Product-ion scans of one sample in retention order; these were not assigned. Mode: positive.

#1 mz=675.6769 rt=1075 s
strong (>30%): 184.0735 338.3418
weak (<5%): 83.0848 86.0954 97.1007 124.9994 185.0773 321.3153

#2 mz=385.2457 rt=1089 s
strong (>30%): 102.0115 160.9951 273.1209 385.2458
medium (5-30%): 118.9730

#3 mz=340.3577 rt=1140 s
strong (>30%): 340.3574
medium (5-30%): 88.0751 102.0905
weak (<5%): 74.0591

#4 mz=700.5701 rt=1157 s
strong (>30%): 184.0736 264.2690
medium (5-30%): 252.2691 282.2795 520.5092 682.5610

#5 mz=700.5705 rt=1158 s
strong (>30%): 184.0737 264.2690
medium (5-30%): 252.2688 282.2801 520.5078 682.5603

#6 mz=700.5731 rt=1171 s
strong (>30%): 184.0735 264.2693
medium (5-30%): 520.5079 682.5593

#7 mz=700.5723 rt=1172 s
strong (>30%): 184.0735 264.2688
medium (5-30%): 520.5074 682.5597

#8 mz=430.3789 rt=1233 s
strong (>30%): 165.0907 430.3795
medium (5-30%): 137.0947 177.0909 191.1074 205.1223

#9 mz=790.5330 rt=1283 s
strong (>30%): 184.0733
medium (5-30%): 120.9656 649.5157 788.5188 790.5367
weak (<5%): 86.0959

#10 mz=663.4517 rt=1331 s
strong (>30%): 439.2044 495.2669 663.4543
medium (5-30%): 383.1414 551.3308 607.3909
weak (<5%): 327.0804

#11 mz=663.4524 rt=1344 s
strong (>30%): 439.2025 495.2657 663.4515
medium (5-30%): 383.1400 551.3281 607.3898
weak (<5%): 327.0775

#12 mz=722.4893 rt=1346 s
strong (>30%): 495.2660 551.3268 663.4515
medium (5-30%): 146.9810 361.2733
weak (<5%): 86.0949

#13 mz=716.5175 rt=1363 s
strong (>30%): 184.0733
medium (5-30%): 95.0843 575.5004 716.5184
weak (<5%): 81.0691 121.1016

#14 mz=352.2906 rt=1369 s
strong (>30%): 184.0730 264.2681
medium (5-30%): 86.0954 124.9987

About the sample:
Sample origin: Mus musculus
MS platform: impact II
Preparation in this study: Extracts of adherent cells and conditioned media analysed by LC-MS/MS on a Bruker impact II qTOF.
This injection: treatment: unexposed control; material: cells; strain: RAW264.7; time: 3 h post exposure
Study: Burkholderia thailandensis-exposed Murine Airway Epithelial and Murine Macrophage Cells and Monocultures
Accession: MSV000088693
